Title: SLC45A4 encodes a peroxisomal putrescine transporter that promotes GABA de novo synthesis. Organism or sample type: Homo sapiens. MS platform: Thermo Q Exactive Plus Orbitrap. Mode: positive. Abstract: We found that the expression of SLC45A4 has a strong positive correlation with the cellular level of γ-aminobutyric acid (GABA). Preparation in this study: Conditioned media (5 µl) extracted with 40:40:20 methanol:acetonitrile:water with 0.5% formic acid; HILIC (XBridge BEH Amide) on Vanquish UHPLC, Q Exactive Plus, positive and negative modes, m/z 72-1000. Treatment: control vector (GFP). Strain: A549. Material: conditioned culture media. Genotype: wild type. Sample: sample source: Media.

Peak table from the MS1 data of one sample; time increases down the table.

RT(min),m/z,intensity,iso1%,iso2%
16.36,286.217,3.9e4,-,-
16.36,158.097,3.8e4,-,-
16.36,126.055,3.8e4,-,-
16.38,131.045,1.2e5,-,-
16.38,151.087,5.1e4,-,-
16.38,126.066,4.0e4,-,-
16.38,281.159,3.9e4,-,-
16.39,190.107,4.0e4,-,-
16.39,206.028,3.8e4,-,-
16.39,211.096,8.5e4,-,-
16.39,119.082,4.4e4,-,-
16.40,345.231,9.0e4,-,-
16.40,181.122,4.4e4,-,-
16.40,213.148,3.7e4,-,-
16.41,228.144,1.0e5,-,-
16.41,433.284,4.0e4,-,-
16.41,246.170,3.9e4,-,-
16.41,240.108,3.8e4,-,-
16.42,103.051,5.5e4,-,-
16.42,150.091,4.0e4,-,-
16.43,451.288,4.7e4,-,-
16.43,123.117,4.6e4,-,-
16.43,224.186,4.1e4,-,-
16.43,130.159,3.7e4,-,-
16.44,115.076,8.0e4,-,-
16.44,153.091,6.9e4,-,-
16.44,202.107,5.0e4,-,-
16.44,139.988,4.9e4,-,-
16.44,255.207,3.9e4,-,-
16.44,606.369,3.8e4,-,-
16.45,214.984,4.0e4,-,-
16.45,376.211,4.0e4,-,-
16.45,222.149,3.7e4,-,-
16.46,336.202,4.8e4,-,-
16.46,365.136,4.3e4,-,-
16.46,214.180,4.3e4,-,-
16.46,186.149,3.8e4,-,-
16.46,168.066,3.8e4,-,-
16.46,196.133,3.8e4,-,-
16.47,285.174,3.8e4,-,-
